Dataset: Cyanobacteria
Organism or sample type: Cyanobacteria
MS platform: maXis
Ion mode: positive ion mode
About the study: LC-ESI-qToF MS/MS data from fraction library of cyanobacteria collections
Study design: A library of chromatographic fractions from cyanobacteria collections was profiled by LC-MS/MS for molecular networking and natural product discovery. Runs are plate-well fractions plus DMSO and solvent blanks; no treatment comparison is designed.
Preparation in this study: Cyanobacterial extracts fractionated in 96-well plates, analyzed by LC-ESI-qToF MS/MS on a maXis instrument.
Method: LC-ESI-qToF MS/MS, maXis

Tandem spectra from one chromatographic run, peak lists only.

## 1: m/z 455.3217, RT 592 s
m/z 413.2666: 100, 414.2698: 41, 320.8605: 11, 351.1987: 11, 210.1213: 10, 452.2861: 10, 452.7898: 10, 166.0931: 9, 186.8942: 9, 259.9521: 9, 266.8991: 8, 329.1762: 8, 303.1539: 8, 452.4977: 8, 268.2239: 8, 385.1688: 8, 184.8893: 8, 415.2750: 8, 235.1749: 8, 370.2032: 8, 252.8751: 7, 329.6891: 7, 405.8327: 7, 366.8034: 7, 422.2798: 7, 188.1041: 7, 452.3157: 7, 263.9388: 7, 407.0804: 7

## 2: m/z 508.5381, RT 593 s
m/z 508.5438: 100, 413.2685: 26, 375.8722: 16, 506.3074: 16, 167.0941: 14, 285.1428: 14, 444.3109: 12, 374.2151: 12, 373.2187: 12, 427.2587: 11, 226.9568: 10, 476.3001: 10, 189.0933: 10, 505.3567: 10, 257.2647: 10, 329.2520: 10, 109.1007: 10, 140.9590: 10, 176.1022: 10, 210.1076: 9, 406.3139: 9, 440.1758: 9, 144.1331: 9, 256.2676: 9, 270.3085: 9, 469.2906: 9, 322.1843: 9, 442.8560: 9, 453.7961: 9, 465.3287: 9, 444.8936: 9, 499.3598: 9, 489.8098: 8

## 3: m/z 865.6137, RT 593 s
m/z 865.6235: 100, 861.6661: 1, 862.6657: 1, 226.9498: 1

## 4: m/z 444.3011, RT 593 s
m/z 444.3052: 100, 307.1749: 4, 288.9181: 2, 428.2703: 2, 188.1037: 2, 199.1228: 2, 405.2950: 2, 441.8023: 2, 398.1994: 2, 111.1155: 2, 335.1524: 2, 441.7671: 2, 177.1109: 2, 228.9059: 2, 238.9029: 2, 442.1896: 2, 226.9502: 1, 335.2216: 1, 133.0813: 1, 376.3076: 1, 400.9879: 1, 418.8755: 1, 442.3199: 1, 329.7969: 1

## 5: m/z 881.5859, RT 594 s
m/z 881.5919: 100, 494.5620: 29, 495.5669: 12, 226.9525: 11, 879.5156: 6, 571.4565: 6, 260.7190: 5, 770.8696: 5, 413.2561: 5, 702.8757: 5, 879.6314: 5, 492.0928: 5, 720.5573: 5, 765.8005: 5, 879.6833: 5, 878.5682: 5, 270.2511: 5, 491.5147: 5, 694.4531: 5, 294.9497: 5, 488.7744: 5, 819.5551: 5, 288.9147: 4, 508.5702: 4, 877.6424: 4, 204.1724: 4, 489.4214: 4, 490.2494: 4, 634.8749: 4, 790.8094: 4, 320.8564: 4, 419.3154: 4, 493.5550: 4, 669.1909: 4, 878.4738: 4

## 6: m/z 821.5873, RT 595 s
m/z 821.5938: 100, 429.2382: 6, 226.9515: 3, 430.2430: 2, 393.1877: 1, 786.0480: 1, 609.5359: 1, 58.0019: 1, 813.0161: 1, 390.8159: 1, 431.2496: 1, 503.3997: 1, 434.3366: 1, 368.8977: 1, 231.0725: 1, 800.9922: 1, 329.2294: 1, 344.1332: 1, 777.6018: 1, 811.6605: 1, 263.1277: 1, 225.2116: 1, 317.1349: 1, 323.1020: 1, 692.1732: 1, 747.3870: 1, 617.5158: 1, 618.7279: 1, 679.0067: 1, 547.1549: 1, 622.3317: 1, 680.4957: 1, 707.8201: 1, 728.3066: 1, 763.7086: 1, 811.3204: 1

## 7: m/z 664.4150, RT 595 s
m/z 664.4179: 100, 449.2828: 68, 277.1402: 31, 475.3082: 19, 597.4030: 14, 584.8915: 13, 450.2869: 12, 163.1507: 12, 233.0793: 12, 662.5918: 11, 597.4808: 11, 661.4567: 11, 440.1704: 10, 488.8223: 10, 635.8674: 10, 531.1772: 9, 311.2990: 9, 418.2766: 9, 451.2823: 9, 363.9344: 9, 660.9230: 9, 229.1015: 9, 254.8782: 9, 279.1090: 9, 598.0306: 9, 625.1744: 9, 660.4115: 9, 200.1010: 8, 226.9610: 8, 648.6920: 8, 274.1083: 8, 275.1230: 8, 407.2077: 8, 572.4363: 8, 456.8382: 8, 313.0269: 8

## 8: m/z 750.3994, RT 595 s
m/z 709.3776: 100, 711.3807: 52, 712.3842: 48, 710.3865: 36, 226.9488: 20, 695.3408: 18, 413.2679: 16, 158.9657: 14, 362.9253: 13, 747.8512: 12, 746.8533: 10, 358.1569: 10, 414.2669: 9, 693.3407: 9, 365.1046: 9, 353.0875: 9, 442.8883: 8, 747.5105: 8, 465.0312: 8, 584.2420: 8, 710.4909: 8, 303.1600: 8, 656.3166: 8, 242.9365: 8, 315.0476: 8, 563.3410: 8, 305.2737: 7, 697.0244: 7, 350.8957: 7, 145.1019: 7, 160.0796: 7, 361.2289: 7, 655.2363: 7, 711.1789: 7, 715.4430: 7, 365.1312: 7

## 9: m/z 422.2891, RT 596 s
m/z 422.2919: 100, 288.9344: 9, 226.9506: 8, 105.0400: 8, 149.1445: 7, 135.0515: 6, 378.8085: 6, 392.9033: 6, 333.8561: 5, 198.9989: 5, 220.9346: 5, 133.0838: 5, 321.1053: 5, 245.9479: 5, 293.1406: 5, 113.0979: 5, 332.8098: 5, 336.8114: 5, 222.1074: 5, 406.3658: 5, 177.0800: 4, 400.2364: 4

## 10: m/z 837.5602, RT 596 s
m/z 837.5670: 100, 226.9491: 22, 447.3430: 19, 566.8770: 11, 413.2724: 11, 702.8615: 11, 335.2210: 9, 145.0682: 6, 449.3575: 6, 445.1859: 6, 414.2989: 6, 566.1116: 6, 795.7400: 5, 227.9568: 5, 494.8281: 5, 430.9094: 5, 498.9149: 5, 768.4224: 5, 436.1712: 5, 456.8452: 5, 294.9149: 4, 332.8497: 4, 397.2303: 4, 545.5543: 4, 218.1058: 4, 407.8662: 4, 451.2270: 4, 508.8478: 4, 445.2403: 4, 705.9465: 4, 567.4333: 4, 819.4053: 4, 834.6044: 4, 158.9609: 4, 294.9460: 4, 432.2320: 4

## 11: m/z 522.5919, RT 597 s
m/z 522.5938: 100, 413.2652: 38, 520.5756: 16, 488.8453: 8, 414.2670: 8, 184.8897: 7, 388.8573: 7, 518.8524: 7, 242.9207: 6, 491.2755: 6, 395.7167: 6, 254.2779: 6, 383.8445: 6, 425.2726: 5, 385.1751: 5, 99.0403: 5, 507.1521: 5, 320.8636: 5, 330.9066: 5, 479.9881: 5, 118.9404: 4, 207.1369: 4, 226.9497: 4, 324.2581: 4, 451.3453: 4, 456.8307: 4, 465.5287: 4, 488.3235: 4

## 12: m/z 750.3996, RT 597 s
m/z 709.3801: 100, 710.3781: 62, 711.3785: 49, 712.3826: 36, 413.2635: 35, 226.9529: 18, 713.3759: 14, 747.5331: 13, 353.8987: 12, 456.8345: 12, 693.3539: 11, 748.4094: 11, 746.8315: 11, 694.5776: 10, 177.1568: 9, 694.3434: 9, 709.1913: 9, 192.0264: 9, 708.9952: 9, 147.1150: 9, 105.0665: 9, 216.1382: 9, 465.2196: 9, 554.3040: 9, 260.8856: 8, 446.8794: 8, 705.6029: 8, 495.2443: 8, 630.5389: 8, 706.5652: 8, 747.8596: 8, 748.8466: 8, 233.1733: 8, 361.3648: 8, 362.9281: 8, 364.1049: 8
